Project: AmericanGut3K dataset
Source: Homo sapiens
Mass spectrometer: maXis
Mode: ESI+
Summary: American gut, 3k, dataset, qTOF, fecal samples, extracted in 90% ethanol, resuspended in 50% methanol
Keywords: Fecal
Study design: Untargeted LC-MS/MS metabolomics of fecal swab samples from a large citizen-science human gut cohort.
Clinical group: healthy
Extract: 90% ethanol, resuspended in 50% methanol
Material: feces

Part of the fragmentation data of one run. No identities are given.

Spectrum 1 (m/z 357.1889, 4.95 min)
77.0045|12.1 82.0727|2.4 93.0669|4.2 95.0831|3.5 133.0329|3.9 143.0475|2.9 145.0292|2.8 147.0439|2.3 147.1225|2.5 157.0762|3.7
161.0612|3.9 171.0937|3.1 173.0643|3.0 184.0583|2.3 201.0955|2.6 243.1369|3.0 263.2360|2.8 299.1816|4.7 320.2121|2.6 321.2291|7.4
323.2408|3.6 337.2244|7.6 338.2223|2.3 339.2345|20.2 340.2414|2.6 341.2432|12.1 355.2462|8.7 357.1892|100.0

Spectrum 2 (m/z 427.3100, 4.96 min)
171.1385|100.0 172.1416|11.3 409.2794|17.1 410.2810|4.3

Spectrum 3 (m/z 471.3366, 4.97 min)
171.1386|100.0 172.1417|11.6 453.3071|16.3 454.3083|4.7

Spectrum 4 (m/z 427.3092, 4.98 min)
171.1387|100.0 172.1417|14.0 409.2833|19.0 410.2858|4.5

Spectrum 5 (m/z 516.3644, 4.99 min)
171.1386|100.0 172.1418|13.1 497.3317|16.8 498.3354|4.5 514.3593|19.4

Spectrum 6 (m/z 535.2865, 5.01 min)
81.0688|3.7 123.0812|4.8 153.1366|3.9 171.1402|5.2 177.1110|4.5 200.1154|3.6 200.1538|2.8 210.1178|2.8 217.1618|5.2 218.1623|2.9
233.0723|2.9 266.7749|3.2 276.1270|3.4 290.1533|5.4 291.1982|4.7 335.2206|3.0 339.2149|4.7 357.2661|6.9 397.2306|3.1 398.2234|3.9
417.2230|3.4 439.2672|4.0 447.8350|3.5 486.2206|4.5 508.8944|2.9 515.2441|3.3 533.2947|49.1 535.2897|100.0

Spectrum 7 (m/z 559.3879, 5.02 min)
89.0593|4.3 133.0859|4.8 171.1386|100.0 172.1418|11.0 541.3592|23.6 542.3618|6.4 559.3886|14.5

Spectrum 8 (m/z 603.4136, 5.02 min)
89.0583|4.9 133.0857|5.7 171.1383|100.0 172.1424|11.7 585.3838|14.7 586.3875|4.3 603.4131|13.0

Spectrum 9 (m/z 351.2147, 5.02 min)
99.0826|9.0 122.0336|13.8 125.0208|13.4 137.0564|11.0 164.0847|8.8 167.0724|11.2 167.1151|9.0 180.0763|12.9 181.0875|13.6 192.1194|10.7
193.0861|10.5 193.1215|11.0 195.0684|11.6 207.0980|9.9 209.0809|12.3 221.1535|8.6 223.0972|14.0 235.0921|11.2 237.1164|25.9 249.1362|10.7
251.1092|9.6 263.1645|19.3 264.1589|13.8 277.1376|13.4 291.1916|10.3 349.1976|48.7 349.2834|12.1 351.2118|100.0

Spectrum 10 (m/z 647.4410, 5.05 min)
89.0584|5.7 133.0856|8.6 171.1385|100.0 172.1423|10.5 629.4114|17.2 630.4146|5.3 647.4398|27.2

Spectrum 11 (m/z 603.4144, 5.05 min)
89.0590|5.0 133.0856|6.6 171.1385|100.0 172.1418|11.7 585.3861|15.6 586.3857|4.2 603.4147|13.8

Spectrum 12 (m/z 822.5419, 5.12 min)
89.0583|5.4 133.0855|8.0 171.1390|100.0 172.1405|10.8 431.2486|8.2 805.5175|6.8 822.5425|70.2

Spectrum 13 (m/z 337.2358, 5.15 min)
83.0864|5.4 125.0208|7.9 137.0588|6.1 168.9845|4.0 171.0463|5.1 193.0743|4.6 193.1265|4.3 195.1033|4.8 207.0967|5.7 235.1681|6.4
249.1820|8.8 277.1788|4.5 303.1841|4.9 335.2196|100.0 335.3016|7.5 337.2330|56.8

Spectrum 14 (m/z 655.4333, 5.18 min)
98.9822|11.9 133.0899|5.4 147.1158|8.5 159.1157|4.1 161.1328|4.5 199.1468|7.3 203.1440|4.7 261.1914|4.4 267.1778|4.6 295.2303|6.1
307.2382|8.3 325.2532|55.4 326.2579|10.1 335.2370|10.3 351.2241|5.1 353.2481|26.3 354.2517|4.6 371.2573|100.0 372.2607|18.5 373.2715|5.4
383.2601|4.8 389.2710|61.4 390.2694|13.3 411.2508|8.7 653.2883|7.2 655.4377|18.8

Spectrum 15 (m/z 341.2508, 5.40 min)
77.0042|32.1 81.0677|7.8 93.0705|4.1 95.0159|15.2 95.0859|9.8 97.0990|4.4 109.0987|4.1 117.0352|6.4 143.0548|6.0 171.0849|4.6
245.1567|4.5 247.2433|4.5 307.2468|4.6 323.2423|18.1 324.2432|6.3 325.2565|100.0 326.2587|6.7 339.2461|8.2 341.2521|75.7

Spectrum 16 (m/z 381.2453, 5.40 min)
97.0641|3.9 99.0412|2.8 117.0380|3.0 119.0935|3.3 126.0512|3.4 145.0878|3.0 151.1086|2.8 165.0896|2.9 167.0795|3.6 171.1359|2.6
178.9705|2.7 181.9221|3.0 207.1413|2.8 223.1076|3.5 224.1351|3.1 237.1527|2.9 243.1747|2.9 245.1747|3.0 268.9346|3.1 277.2230|2.8
307.1045|3.2 319.1916|3.8 327.2691|6.1 337.1172|2.7 344.2727|4.1 365.1961|3.0 379.2134|5.6 381.2435|100.0

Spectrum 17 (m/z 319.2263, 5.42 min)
85.0689|3.6 111.1157|3.2 115.0178|2.7 121.1059|5.5 137.0931|3.2 139.1036|2.8 144.0706|3.1 147.0823|3.4 150.0219|2.8 158.0239|2.6
161.0942|3.2 163.1500|3.0 169.1559|3.9 193.0842|3.2 207.1761|3.9 208.1299|3.3 209.1570|2.9 220.1777|3.1 239.2322|3.2 242.1930|3.8
258.2267|2.9 265.2219|5.1 283.2240|5.7 283.8351|3.2 285.2220|2.8 317.2027|5.1 317.2502|4.6 319.2236|100.0

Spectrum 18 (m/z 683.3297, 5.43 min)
81.0694|16.8 111.0741|16.3 125.0189|16.3 137.0556|19.2 145.1039|14.4 164.1123|15.0 249.1853|16.0 321.2417|34.9 323.2621|17.3 335.2193|24.4
337.2357|22.8 338.2310|17.3 341.2532|21.3 352.2186|15.5 355.2474|21.0 369.2231|25.5 381.2446|21.5 383.1145|14.7 383.2566|24.1 399.2410|16.5
563.2767|16.3 624.3177|16.0 649.4993|15.7 679.4559|27.3 680.4721|20.2 681.3084|34.9 681.3809|19.2 683.3223|100.0

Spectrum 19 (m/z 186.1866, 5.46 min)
75.0220|8.0 81.0717|4.1 85.0290|3.7 88.0467|4.6 93.0320|2.9 109.0622|3.9 128.0900|3.4 129.0936|3.3 145.1049|12.4 149.1267|6.7
163.1156|30.4 167.1492|4.7 177.9777|4.9 181.1263|8.8 186.1862|100.0

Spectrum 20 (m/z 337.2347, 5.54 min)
83.0841|3.5 119.0833|2.4 125.0209|17.6 126.0248|2.9 139.0384|4.4 151.0738|5.7 165.0859|2.8 179.1085|6.4 181.0820|5.1 193.1178|7.0
207.1039|2.8 217.1220|2.6 219.2137|2.5 221.1177|7.0 221.1492|6.0 235.1367|2.7 235.1668|8.2 240.1496|2.9 241.2191|2.9 249.1833|8.5
250.1597|3.3 263.1601|4.0 277.1782|4.5 277.2151|3.1 291.1988|3.8 319.2291|4.5 335.2210|37.4 337.2336|100.0

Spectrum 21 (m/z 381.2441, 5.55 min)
91.0577|1.8 98.9800|1.5 111.1150|1.6 143.0535|1.8 143.1028|1.8 150.0618|2.0 172.0944|1.6 179.1437|2.0 185.0471|1.6 195.0941|1.7
207.1120|2.0 230.2063|1.8 234.1689|1.6 249.1180|2.6 255.0883|1.5 255.1589|2.0 281.2636|2.0 293.2073|1.7 316.1292|1.8 319.1793|1.8
321.9463|1.8 322.2685|1.5 340.3488|2.1 363.2257|2.8 363.3610|1.6 366.2661|2.1 379.2216|7.5 381.2439|100.0

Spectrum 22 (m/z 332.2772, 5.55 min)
78.9245|45.1 81.0701|69.9 83.0855|38.9 85.0267|38.9 85.0606|40.7 93.0705|41.6 95.0842|100.0 97.0638|38.9 97.1012|48.7 99.0620|38.1
109.0991|77.9 113.0601|54.0 113.0960|69.9 123.1158|100.0 132.0620|39.8 135.0484|41.6 135.1183|49.6 137.0954|85.8 184.1767|47.8 209.1523|56.6
237.1980|59.3 279.2339|77.0 280.2287|48.7 295.2277|86.7 297.2385|53.1 298.2465|49.6 330.3033|38.9 332.2746|49.6

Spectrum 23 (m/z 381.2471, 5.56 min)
85.0636|2.7 113.0967|2.5 119.0857|5.0 129.0367|1.9 131.0546|2.6 139.1097|2.5 145.0457|3.2 157.0713|2.5 163.0757|2.2 163.1183|2.8
163.1531|2.4 171.1358|4.8 175.1322|2.5 179.0621|1.9 185.0970|2.3 189.1586|3.2 203.1273|2.5 217.1292|2.6 258.2672|3.6 267.1014|3.0
288.2696|1.9 340.0101|2.0 353.1690|2.1 365.2678|4.4 379.1997|3.1 379.2314|3.7 379.2710|3.1 381.2435|100.0

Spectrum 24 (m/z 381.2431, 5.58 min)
77.0042|4.4 87.0411|2.2 97.1036|2.4 99.1004|2.0 117.0363|2.3 137.0671|2.8 151.0718|1.9 165.0791|2.1 172.1406|1.9 173.0103|2.2
204.0792|1.7 219.1685|1.9 221.0748|1.9 265.2158|1.7 293.1924|1.6 299.1461|2.2 308.1850|1.9 325.1301|1.7 329.2555|2.3 344.1868|1.8
360.8065|1.7 364.1595|1.7 365.1524|1.9 365.2598|1.9 366.3362|1.8 369.1783|1.9 379.2145|1.7 381.2438|100.0

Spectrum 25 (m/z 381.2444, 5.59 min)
76.9896|1.8 81.0338|1.7 83.0471|2.5 83.0879|1.7 95.0819|1.9 97.1012|2.2 113.0329|2.3 133.0884|1.9 133.1039|2.3 137.0598|1.5
144.9796|2.1 171.1342|1.6 193.1328|2.3 196.1195|1.7 201.1201|2.6 243.0336|1.6 243.2082|1.8 247.2464|2.5 262.2414|1.7 305.1382|1.7
321.2025|3.0 329.8922|2.2 359.1434|2.1 363.3038|2.2 365.2547|3.1 379.2148|3.3 379.2469|2.2 381.2443|100.0

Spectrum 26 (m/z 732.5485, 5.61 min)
80.0544|7.0 89.0590|7.2 115.0785|8.6 117.0884|13.8 155.0850|7.2 171.1138|6.7 175.1325|14.5 180.7818|5.8 282.0838|5.6 291.2106|13.8
336.7631|5.6 341.2534|6.4 343.2820|7.0 351.2136|6.2 353.2368|12.9 359.2633|11.0 373.2326|7.3 383.2356|5.8 387.2733|6.7 399.2554|13.1
415.2332|6.4 416.2268|8.1 417.2355|5.9 669.3925|6.2 715.5195|15.2 716.5073|12.4 730.4663|6.4 732.5522|100.0

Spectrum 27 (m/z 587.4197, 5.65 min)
89.0589|4.9 133.0852|4.7 199.1698|100.0 200.1730|12.6 569.3897|16.3 570.3921|4.4 587.4191|12.0

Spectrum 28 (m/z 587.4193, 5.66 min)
89.0592|4.0 133.0854|4.8 199.1701|100.0 200.1737|11.8 569.3896|19.3 570.3924|6.6 587.4199|16.4

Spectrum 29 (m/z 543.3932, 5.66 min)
199.1698|100.0 200.1738|12.3 525.3638|16.7 526.3658|4.0 543.3926|7.4

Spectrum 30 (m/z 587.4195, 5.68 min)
89.0589|4.9 133.0861|4.8 199.1698|100.0 200.1738|12.4 569.3895|14.5 570.3923|4.2 587.4214|11.8

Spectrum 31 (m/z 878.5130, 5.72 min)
337.2216|4.2 381.2447|4.2 763.5074|5.4 777.5781|8.0 778.5748|4.1 781.5288|100.0 782.5340|57.6 783.5330|12.8

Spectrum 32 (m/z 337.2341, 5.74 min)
77.9494|6.4 93.0296|6.1 125.0208|28.2 133.0889|5.4 147.1187|5.5 151.0727|9.7 153.0501|7.6 165.0891|11.8 177.1121|5.7 178.1326|9.0
180.1133|5.4 192.1394|5.4 193.1227|10.9 196.0706|5.7 203.1125|5.5 205.1084|5.7 207.1012|23.0 220.1796|7.3 235.1289|7.3 235.1670|7.6
236.1700|6.4 249.1454|13.8 249.1824|39.6 277.2163|12.8 317.2940|5.7 319.2265|11.9 335.2179|58.0 337.2354|100.0

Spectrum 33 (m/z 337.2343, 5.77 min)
83.0109|4.7 95.0856|9.5 123.0427|11.2 125.0218|33.5 135.1179|6.0 137.0595|6.0 138.1360|4.6 139.0362|4.3 153.0533|9.1 165.0852|7.0
181.0452|8.2 193.0846|6.2 193.1146|5.7 207.0991|5.5 209.1163|9.6 220.1489|12.4 235.1676|4.3 249.1436|4.7 249.1821|25.1 263.1996|5.3
265.2644|4.5 277.1772|8.0 291.2213|4.7 335.1885|10.9 335.2231|46.4 335.2748|6.0 335.3086|9.9 337.2346|100.0

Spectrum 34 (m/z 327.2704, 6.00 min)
75.0248|4.1 77.0047|52.1 78.0040|2.8 81.0641|2.6 95.0161|41.4 95.0876|4.3 111.1047|2.9 113.0289|6.8 123.1184|3.4 131.0532|2.6
153.0024|3.3 161.1015|6.2 174.9940|2.8 177.1599|2.7 179.1176|3.1 181.1956|3.0 183.1011|2.6 193.1522|2.8 193.1978|2.9 219.1865|3.0
260.2048|3.7 271.8724|3.5 297.2254|3.1 309.2580|6.5 311.2244|5.2 311.2832|4.4 325.2495|3.4 327.2741|100.0

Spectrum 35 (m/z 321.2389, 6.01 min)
319.1450|4.5 319.2266|92.8 321.2389|100.0

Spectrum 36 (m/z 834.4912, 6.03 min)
131.0866|5.3 175.1416|6.0 199.1655|4.6 279.2102|4.5 539.3144|6.2 699.4075|4.2 719.4926|7.4 733.5487|5.8 734.5552|4.1 737.4267|8.6
737.5013|100.0 738.5055|49.7 739.5167|13.4 759.3732|7.6 832.4421|4.4 832.5703|6.4

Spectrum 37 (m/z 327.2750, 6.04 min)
77.0045|59.6 78.0038|3.2 83.0838|3.6 91.0244|2.4 95.0152|34.0 95.0844|4.2 96.0147|3.6 97.0453|3.9 97.1049|2.6 111.1187|4.5
113.0253|6.2 149.1267|2.8 161.0975|4.5 173.1001|4.4 181.2020|2.4 197.1458|2.6 211.1525|3.0 249.2579|2.7 306.2290|2.6 309.2493|2.8
311.2239|3.0 311.2694|4.9 327.2729|100.0

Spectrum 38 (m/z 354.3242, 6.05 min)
75.0244|39.8 77.0055|18.0 80.0232|5.2 81.0728|5.8 95.0149|16.7 99.0612|17.0 107.0508|15.3 113.0266|9.9 117.0736|20.8 127.1190|5.4
131.0874|11.2 133.1023|6.9 137.0955|5.5 141.1103|5.9 143.0882|6.1 147.0801|5.4 173.1108|5.7 225.0952|5.2 263.2464|6.8 267.1888|9.6
295.2830|11.3 313.2902|35.3 315.2872|7.6 331.3043|100.0 332.3078|47.7 333.3127|7.5 339.2379|9.9 349.3082|17.8

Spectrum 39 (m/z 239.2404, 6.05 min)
81.0684|14.2 83.0843|7.4 85.1024|6.1 89.0579|5.0 95.0872|11.3 109.0978|12.2 115.1106|7.4 123.1152|14.4 133.0835|11.7 151.1452|5.6
154.0495|6.1 166.1689|4.3 177.1176|4.1 179.0691|7.0 196.1631|4.3 199.0329|4.1 211.2059|5.0 221.2235|3.8 222.1007|4.7 223.1212|7.2
239.2372|100.0

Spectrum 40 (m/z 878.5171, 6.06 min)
173.1329|4.5 553.2277|4.4 777.5862|6.5 781.5240|100.0 782.5389|24.8 783.5292|10.6 874.5270|4.0

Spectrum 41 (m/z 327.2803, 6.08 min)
77.0039|100.0 81.0694|9.4 95.0147|82.8 97.0987|5.6 111.1156|4.3 113.0245|16.0 117.0556|4.8 121.0305|6.2 137.1319|4.5 159.0833|5.4
169.0855|4.3 169.1721|4.8 249.2579|9.0 294.2258|5.3 303.2701|5.5 307.2550|5.3 309.2647|10.3 311.1636|6.9 325.1561|5.1 325.2604|6.8

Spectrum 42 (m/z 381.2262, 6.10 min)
81.0684|14.0 97.0647|14.8 100.1183|10.5 109.1077|16.2 118.0668|10.0 121.0995|12.2 131.0365|14.4 134.0487|10.9 137.1353|14.0 149.0188|13.1
155.1423|10.9 179.1539|10.5 215.0963|14.8 217.1946|10.9 221.1086|10.5 237.0705|16.6 261.1842|38.9 317.2169|13.1 318.3213|11.8 321.2064|100.0
321.2418|16.2 337.2037|10.5 341.2202|21.8 344.2576|10.5 363.3144|10.5 365.3217|12.7 379.2176|22.7 379.3185|12.7

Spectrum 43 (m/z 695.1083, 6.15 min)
85.0995|33.1 89.0587|100.0 102.0680|32.9 117.0928|24.7 133.0853|97.2 166.0891|26.0 175.0984|31.3 177.1116|66.4 247.2053|34.0 255.2133|40.0
291.2272|23.7 315.2288|28.5 321.2436|31.5 337.2373|29.4 381.2472|58.9 382.2498|26.0 383.2548|58.9 397.2430|25.8 399.2592|41.1 577.3018|61.2
615.3472|29.7 635.3361|36.8 637.3257|42.9 691.3647|50.0 692.3668|26.7 693.3810|50.7 693.4513|50.5 695.1110|63.9

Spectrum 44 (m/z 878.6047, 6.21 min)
89.0585|8.3 133.0855|12.7 177.1129|6.5 227.2016|100.0 228.2050|16.1 861.5815|4.1 876.5694|13.9 877.0759|13.1 878.6039|73.7

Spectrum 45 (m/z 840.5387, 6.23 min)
89.0576|1.3 133.0860|1.6 227.2016|8.6 228.2058|6.3 229.2078|2.3 639.3577|2.8 836.5818|4.0 837.5048|4.0 837.5905|3.3 838.0045|3.1
838.5024|1.7 840.5375|100.0

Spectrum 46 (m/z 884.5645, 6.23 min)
133.0860|1.9 227.2007|10.0 228.2042|7.1 229.2076|2.9 683.3799|2.3 880.6135|5.6 881.5355|2.0 881.6129|2.6 882.0253|2.0 884.5636|100.0

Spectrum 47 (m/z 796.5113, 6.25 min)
133.0854|1.3 227.2007|5.4 228.2045|5.0 229.2066|1.6 595.3310|2.8 792.5576|4.5 793.4816|1.7 793.5609|2.1 793.9765|2.1 796.5117|100.0

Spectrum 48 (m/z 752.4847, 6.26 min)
133.0864|1.6 227.2009|4.7 228.2050|3.5 229.2075|1.7 551.3046|2.8 748.5344|1.9 749.5367|1.5 752.4858|100.0

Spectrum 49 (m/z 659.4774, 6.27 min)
89.0591|5.4 133.0857|5.4 227.2014|100.0 228.2047|15.7 641.4472|9.4 659.4782|15.9

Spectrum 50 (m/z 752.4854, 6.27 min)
227.2013|3.7 228.2041|3.6 229.2075|1.5 551.3051|3.1 748.5319|2.0 749.5319|1.9 752.4852|100.0

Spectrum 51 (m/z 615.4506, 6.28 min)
89.0590|4.4 133.0861|5.5 227.2014|100.0 228.2046|15.5 597.4210|11.1 598.4244|4.0 615.4509|11.7
